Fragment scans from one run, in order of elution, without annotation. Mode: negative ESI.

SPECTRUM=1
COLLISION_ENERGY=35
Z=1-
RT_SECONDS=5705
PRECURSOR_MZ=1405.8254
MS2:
710.9789(5)
944.2173(10)
1074.2705(7)
1091.6768(8)
1194.1379(24)
1275.7512(9)
1300.4884(4)
1365.2991(14)
1385.2603(5)
1385.8868(100)

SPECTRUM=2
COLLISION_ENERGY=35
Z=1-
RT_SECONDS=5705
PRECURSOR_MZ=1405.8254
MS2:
1025.1958(9)
1093.0933(7)
1195.0496(21)
1365.8171(6)
1385.9204(100)
1387.0385(24)

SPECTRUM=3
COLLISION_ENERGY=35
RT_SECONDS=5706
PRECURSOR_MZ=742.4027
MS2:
412.3190(100)
446.4781(14)
460.2933(16)
505.2939(17)
554.2969(14)
593.4212(16)
663.8998(17)
707.3041(14)
724.0443(33)
724.7928(23)

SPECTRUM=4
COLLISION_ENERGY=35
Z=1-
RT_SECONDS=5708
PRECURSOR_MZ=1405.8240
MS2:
526.0729(33)
1076.0900(100)
1245.4713(50)
1386.7463(29)
1387.9343(31)

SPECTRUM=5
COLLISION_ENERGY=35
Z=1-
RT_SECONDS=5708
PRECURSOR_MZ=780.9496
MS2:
331.1612(33)
431.0582(25)
537.6695(25)
547.1887(25)
580.9552(28)
734.5024(50)
737.2827(39)
762.0909(100)
762.8239(78)
763.5888(58)

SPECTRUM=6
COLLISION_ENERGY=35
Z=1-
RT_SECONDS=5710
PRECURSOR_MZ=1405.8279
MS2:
961.0752(100)
1211.1774(34)
1362.8933(40)
1386.8715(47)
1387.7327(39)

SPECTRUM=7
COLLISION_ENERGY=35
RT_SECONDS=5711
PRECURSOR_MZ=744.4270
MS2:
277.1809(8)
278.2146(3)
279.2706(11)
391.2579(2)
412.3995(3)
413.2413(5)
483.4116(2)
487.2696(2)
507.2545(100)
508.3996(45)

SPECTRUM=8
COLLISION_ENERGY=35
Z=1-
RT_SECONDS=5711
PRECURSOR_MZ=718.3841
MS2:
212.1725(10)
293.2415(7)
311.3501(13)
463.2885(8)
674.0212(17)
680.1478(69)
681.7319(8)
699.5709(17)
701.6345(100)
702.7563(16)

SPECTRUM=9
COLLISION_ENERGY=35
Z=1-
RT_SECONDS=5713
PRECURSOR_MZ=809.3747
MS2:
479.3781(69)
493.4069(59)
705.0897(56)
712.3646(48)
719.9398(54)
725.0759(66)
744.8091(100)
763.5013(59)
765.1974(57)
791.5511(70)

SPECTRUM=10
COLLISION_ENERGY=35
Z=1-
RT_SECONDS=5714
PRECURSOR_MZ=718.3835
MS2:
249.1382(17)
462.3163(16)
463.3539(17)
464.4882(17)
673.8427(40)
674.7282(24)
680.3870(79)
699.1177(28)
700.1398(17)
701.7310(100)

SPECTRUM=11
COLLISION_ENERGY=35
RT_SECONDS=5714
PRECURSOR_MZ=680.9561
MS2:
211.1164(100)
212.1906(47)
249.2049(60)
250.2751(47)
416.3772(13)
429.2165(33)
430.2422(44)
447.1526(34)
448.2198(48)
486.0667(10)

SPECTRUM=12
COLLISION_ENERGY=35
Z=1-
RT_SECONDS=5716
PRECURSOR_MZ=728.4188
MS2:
250.1666(11)
320.1874(12)
496.2864(59)
534.1188(16)
648.2869(11)
664.2568(12)
681.7470(29)
682.4617(100)
709.5815(29)
710.5430(22)

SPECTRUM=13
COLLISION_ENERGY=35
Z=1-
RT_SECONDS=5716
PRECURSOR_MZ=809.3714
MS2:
330.3522(27)
479.2573(47)
521.7761(30)
635.4953(42)
705.0462(40)
725.0035(100)
745.0342(29)
764.5484(60)
765.3961(29)
790.6296(85)

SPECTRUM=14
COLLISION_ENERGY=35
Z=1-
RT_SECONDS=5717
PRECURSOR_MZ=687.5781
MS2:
279.2950(10)
280.2967(9)
369.2933(5)
455.1004(5)
471.1460(4)
573.3756(4)
606.8616(6)
641.7372(100)
643.0892(13)
669.5353(5)

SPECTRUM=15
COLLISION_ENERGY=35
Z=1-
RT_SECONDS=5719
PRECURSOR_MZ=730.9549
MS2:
280.9316(62)
331.1379(61)
381.1319(100)
430.9405(33)
496.2411(35)
581.1850(41)
668.3778(48)
687.4096(35)
712.2799(75)
713.6934(35)

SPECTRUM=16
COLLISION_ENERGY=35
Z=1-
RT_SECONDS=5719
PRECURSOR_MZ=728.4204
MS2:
395.1711(12)
478.2392(20)
480.9910(11)
496.2993(58)
600.1879(13)
680.2910(25)
681.7969(52)
682.4001(100)
708.8597(12)
710.6158(20)

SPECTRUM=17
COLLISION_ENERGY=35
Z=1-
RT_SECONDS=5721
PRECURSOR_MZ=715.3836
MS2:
211.2116(7)
212.1437(4)
429.1183(6)
461.4578(37)
462.3476(13)
679.2249(50)
680.2867(75)
697.3858(4)
699.6524(100)
700.6458(27)

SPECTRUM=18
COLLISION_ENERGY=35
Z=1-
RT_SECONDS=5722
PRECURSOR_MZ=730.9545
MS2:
280.9990(39)
380.8875(100)
415.3616(39)
430.8497(41)
531.0325(47)
535.3473(38)
580.9830(42)
644.8071(42)
687.1310(44)
713.5801(67)

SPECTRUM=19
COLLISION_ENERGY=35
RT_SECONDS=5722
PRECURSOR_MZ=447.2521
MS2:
183.1312(3)
211.1148(100)
253.1137(22)
279.3305(52)

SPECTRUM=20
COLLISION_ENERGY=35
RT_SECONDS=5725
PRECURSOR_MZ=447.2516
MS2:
183.1497(4)
211.1765(100)
253.1350(18)
279.2993(65)
429.3312(2)

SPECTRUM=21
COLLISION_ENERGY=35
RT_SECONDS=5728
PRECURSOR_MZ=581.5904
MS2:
331.0203(27)
497.0045(15)
519.4337(27)
520.7599(20)
521.6509(22)
523.5711(27)
537.4387(37)
545.4785(23)
560.6146(20)
563.5184(100)

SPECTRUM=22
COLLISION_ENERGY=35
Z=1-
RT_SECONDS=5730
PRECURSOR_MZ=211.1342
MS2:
165.0678(2)
167.1271(13)
183.1456(100)
193.0747(31)

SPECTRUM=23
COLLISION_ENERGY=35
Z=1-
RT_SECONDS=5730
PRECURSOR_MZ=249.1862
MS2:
205.2090(100)
229.0564(3)
231.1556(14)

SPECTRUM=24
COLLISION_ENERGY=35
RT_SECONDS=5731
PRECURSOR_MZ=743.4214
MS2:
277.3492(7)
279.2473(13)
412.2545(5)
413.3923(4)
415.2975(3)
483.4899(2)
507.3187(100)

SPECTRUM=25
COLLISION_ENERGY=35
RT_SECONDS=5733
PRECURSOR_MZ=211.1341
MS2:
155.0973(2)
165.1316(2)
167.1877(10)
181.1947(3)
183.0928(100)
193.1381(32)

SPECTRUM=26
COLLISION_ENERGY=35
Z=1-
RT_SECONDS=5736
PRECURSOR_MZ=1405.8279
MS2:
478.0048(9)
944.1222(12)
1125.9323(27)
1175.8374(17)
1207.9548(12)
1365.7781(9)
1385.6836(100)
1386.2919(11)

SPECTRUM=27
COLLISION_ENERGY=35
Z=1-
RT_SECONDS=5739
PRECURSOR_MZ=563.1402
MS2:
269.1797(100)
311.0631(4)
431.2222(14)
443.2368(3)
518.2397(2)
519.6041(3)
544.4075(3)
545.4857(4)

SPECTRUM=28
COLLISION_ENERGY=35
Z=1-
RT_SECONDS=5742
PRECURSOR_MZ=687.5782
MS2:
405.1302(3)
407.1132(2)
416.1721(3)
516.2018(3)
641.6395(100)
642.7427(4)
643.4705(5)
667.1341(3)
669.3766(9)
671.2693(3)

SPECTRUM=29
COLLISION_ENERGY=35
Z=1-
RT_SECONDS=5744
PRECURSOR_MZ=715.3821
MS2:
279.1459(3)
429.3351(4)
447.3564(3)
461.4141(40)
485.1218(3)
669.3679(3)
679.1953(49)
695.8466(5)
697.6722(5)
699.5751(100)

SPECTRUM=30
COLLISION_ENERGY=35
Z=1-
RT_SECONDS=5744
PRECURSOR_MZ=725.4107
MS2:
505.5063(19)
590.8422(16)
642.9720(25)
663.1795(35)
667.3450(18)
680.3474(67)
681.1850(100)
683.7326(16)
691.1068(45)
709.6274(27)

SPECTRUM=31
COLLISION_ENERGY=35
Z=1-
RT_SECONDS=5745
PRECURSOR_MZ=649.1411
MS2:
559.3173(5)
587.7453(17)
589.4628(7)
594.5306(6)
595.6913(5)
603.4968(8)
605.2340(100)
629.2023(9)
630.1282(10)
631.5183(27)

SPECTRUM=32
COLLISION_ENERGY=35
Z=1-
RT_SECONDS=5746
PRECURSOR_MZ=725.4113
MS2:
449.3652(9)
465.4366(19)
555.7376(12)
579.8479(12)
651.2991(11)
668.7384(12)
680.2417(100)
681.1873(76)
691.3560(48)
692.8281(11)

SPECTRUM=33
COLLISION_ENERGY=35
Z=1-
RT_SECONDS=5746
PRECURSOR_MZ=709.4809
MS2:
279.2854(100)
280.3032(29)
447.2700(15)
448.2720(6)
565.7448(3)
649.4317(4)
650.5399(2)
691.4567(3)
692.5097(2)

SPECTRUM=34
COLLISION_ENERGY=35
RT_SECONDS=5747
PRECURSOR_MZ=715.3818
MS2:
447.2830(4)
461.4353(63)
467.3152(4)
581.1551(4)
631.0954(4)
669.7449(7)
679.1564(41)
696.4366(4)
697.6100(11)
699.6756(100)

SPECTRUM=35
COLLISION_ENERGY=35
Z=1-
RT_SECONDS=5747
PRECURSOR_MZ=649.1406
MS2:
389.0664(7)
471.4806(6)
587.6793(13)
588.4355(7)
589.5644(10)
591.6677(8)
594.4302(18)
605.0677(100)
630.5993(19)
631.5472(30)

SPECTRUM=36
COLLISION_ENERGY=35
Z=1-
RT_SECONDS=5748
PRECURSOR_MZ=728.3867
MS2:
474.2878(33)
496.3029(61)
627.2355(45)
647.5769(29)
661.7269(30)
668.6009(30)
682.3514(49)
692.1375(100)
710.8868(62)
712.1573(27)

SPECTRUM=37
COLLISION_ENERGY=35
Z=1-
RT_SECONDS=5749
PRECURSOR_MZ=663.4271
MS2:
483.4128(17)
541.3893(27)
559.3297(43)
592.2203(15)
603.6436(24)
605.3150(24)
617.2382(100)
618.9156(15)
642.9689(27)
645.5942(83)

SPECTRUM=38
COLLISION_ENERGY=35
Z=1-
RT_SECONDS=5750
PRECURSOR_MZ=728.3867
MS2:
297.2601(97)
455.4484(80)
477.9531(46)
612.9055(42)
682.5344(95)
684.3636(40)
691.3240(100)
692.2863(88)
709.3961(80)
711.6091(52)

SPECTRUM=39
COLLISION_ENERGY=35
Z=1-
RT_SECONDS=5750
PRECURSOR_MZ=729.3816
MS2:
397.1596(68)
441.3177(38)
459.2070(87)
638.4266(87)
643.1717(38)
669.5962(39)
671.5110(36)
683.3643(42)
710.7850(100)
711.6498(50)

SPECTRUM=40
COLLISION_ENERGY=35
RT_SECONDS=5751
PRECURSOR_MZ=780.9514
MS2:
281.2090(30)
331.1456(29)
372.3867(16)
380.9323(47)
469.2709(15)
557.0970(17)
734.1389(20)
749.2274(35)
762.5775(100)
763.5795(26)

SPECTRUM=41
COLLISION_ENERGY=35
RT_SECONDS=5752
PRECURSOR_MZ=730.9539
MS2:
280.9731(100)
331.0016(90)
381.2177(55)
469.1881(49)
481.0614(54)
684.7355(45)
687.6058(55)
712.7097(49)
713.5395(74)
715.4897(47)

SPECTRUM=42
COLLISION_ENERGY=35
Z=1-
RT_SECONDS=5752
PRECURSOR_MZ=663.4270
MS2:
541.1766(41)
559.3839(49)
599.2947(33)
601.5168(16)
605.7928(42)
617.0867(100)
619.0624(32)
642.9144(15)
644.9565(22)
645.6247(44)

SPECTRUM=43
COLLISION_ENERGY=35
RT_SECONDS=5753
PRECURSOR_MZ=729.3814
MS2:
297.1144(40)
561.1237(34)
657.3599(60)
667.0407(30)
669.4058(40)
682.9234(43)
683.6890(29)
685.0925(59)
691.5129(100)
710.6298(38)

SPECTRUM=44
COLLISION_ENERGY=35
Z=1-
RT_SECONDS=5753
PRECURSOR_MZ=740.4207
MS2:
478.5820(5)
609.1262(4)
680.5215(5)
681.8049(5)
692.3891(8)
693.6132(11)
694.3104(100)
721.4462(5)
722.2288(9)
723.0729(4)

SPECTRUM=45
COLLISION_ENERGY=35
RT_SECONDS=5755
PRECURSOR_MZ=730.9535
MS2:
281.0779(100)
319.1587(28)
331.2513(64)
381.1394(56)
531.1353(43)
646.5608(42)
686.9738(27)
712.4359(47)
713.2187(37)
713.8207(36)

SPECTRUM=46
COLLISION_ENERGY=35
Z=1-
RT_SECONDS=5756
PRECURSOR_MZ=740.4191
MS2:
279.1849(10)
281.3478(7)
428.8222(10)
680.1640(13)
685.4299(6)
692.2514(14)
693.5780(21)
694.2479(100)
721.2064(10)
722.6376(12)

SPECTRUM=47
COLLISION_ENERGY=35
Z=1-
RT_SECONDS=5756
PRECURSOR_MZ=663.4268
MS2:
542.3362(37)
560.2005(26)
600.4493(32)
601.7978(26)
605.6655(28)
617.8416(55)
618.4814(100)
619.5568(33)
645.5584(97)
646.6617(55)

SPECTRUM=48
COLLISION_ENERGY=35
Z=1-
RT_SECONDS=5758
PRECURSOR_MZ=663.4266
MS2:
484.2947(18)
542.2466(14)
559.2098(11)
560.3526(21)
600.4112(15)
601.7396(17)
605.8121(27)
618.2583(100)
626.2073(10)
645.8007(84)

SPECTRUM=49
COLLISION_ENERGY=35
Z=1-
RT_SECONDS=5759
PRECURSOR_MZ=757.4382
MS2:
575.8306(17)
605.1430(18)
679.2275(100)
694.5770(13)
703.0845(34)
703.6858(26)
711.2646(28)
712.8886(23)
713.8531(25)
719.4897(14)

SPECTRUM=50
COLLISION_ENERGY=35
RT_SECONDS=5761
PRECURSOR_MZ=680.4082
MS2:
211.0562(100)
212.1533(42)
249.2471(95)
429.4506(69)
447.1375(32)
448.2837(23)
619.6078(27)
634.3179(21)
661.5740(60)
662.7190(34)

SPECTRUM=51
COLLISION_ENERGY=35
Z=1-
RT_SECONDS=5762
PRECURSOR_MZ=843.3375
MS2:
307.1749(29)
339.7481(24)
443.1066(37)
473.5552(23)
487.2864(100)
608.7147(18)
635.3731(53)
667.3201(87)
799.2581(45)
825.4255(16)

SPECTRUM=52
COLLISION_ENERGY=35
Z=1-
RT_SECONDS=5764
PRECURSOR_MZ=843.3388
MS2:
351.2321(12)
355.2209(9)
443.2807(50)
473.2585(12)
487.2680(58)
635.3417(13)
667.2136(100)
799.4136(26)
824.4062(9)
825.6816(10)

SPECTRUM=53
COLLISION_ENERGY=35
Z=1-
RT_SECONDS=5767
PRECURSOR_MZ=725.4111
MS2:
429.2482(9)
447.4530(14)
519.2068(12)
653.4538(13)
665.7366(9)
679.0291(100)
681.2495(13)
704.9962(18)
706.4996(16)
707.4063(29)

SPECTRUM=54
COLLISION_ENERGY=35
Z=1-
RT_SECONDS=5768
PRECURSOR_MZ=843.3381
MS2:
444.2698(66)
487.0929(30)
488.2373(30)
514.2651(53)
636.3375(61)
668.3685(64)
800.4309(37)
808.3054(22)
824.9825(28)
826.2571(100)

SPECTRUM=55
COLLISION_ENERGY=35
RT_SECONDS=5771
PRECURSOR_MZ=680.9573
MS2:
211.0864(100)
212.1402(64)
430.2830(43)
443.3542(61)
447.3328(76)
448.1534(42)
487.1817(54)
636.3581(99)
662.3945(71)
663.3830(58)

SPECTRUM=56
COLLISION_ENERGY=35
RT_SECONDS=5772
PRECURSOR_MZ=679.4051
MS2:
211.1307(100)
249.2186(66)
277.2945(22)
429.3474(43)
447.3087(71)
485.1319(17)
615.2993(15)
633.5545(30)
635.1240(88)
661.6766(34)

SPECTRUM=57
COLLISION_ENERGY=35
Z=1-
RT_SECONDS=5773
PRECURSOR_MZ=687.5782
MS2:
280.3228(5)
624.3212(2)
641.6927(100)
642.8361(10)
643.4677(5)
669.5121(5)

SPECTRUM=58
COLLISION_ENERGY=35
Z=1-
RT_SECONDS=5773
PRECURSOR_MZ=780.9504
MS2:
330.8546(12)
469.1194(9)
675.2599(8)
682.5885(8)
701.8091(8)
721.0343(10)
734.3857(9)
759.2420(9)
762.7513(100)
763.7467(11)

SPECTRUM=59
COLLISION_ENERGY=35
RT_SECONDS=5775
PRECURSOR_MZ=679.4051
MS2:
211.2290(100)
249.2479(98)
277.3105(35)
415.3661(15)
429.4825(41)
447.2910(50)
633.1592(28)
635.1821(93)
660.6642(43)
661.5513(68)

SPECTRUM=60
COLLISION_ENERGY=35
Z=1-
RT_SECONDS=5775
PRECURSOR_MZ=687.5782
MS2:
281.2560(3)
352.2025(2)
560.0959(3)
583.8795(2)
619.6450(3)
623.5104(3)
641.6729(100)
643.2645(19)
666.9085(3)
669.2805(6)

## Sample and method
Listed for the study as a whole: Petroselinum crispum, blank sample
Mass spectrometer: LTQ-FT (Thermo Fisher Scientific)
Sample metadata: organism: Petroselinum crispum; tissue: shoot; cultivar: Paramount; treatment: greenhouse grown
Data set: LC-MS analysis of parsley
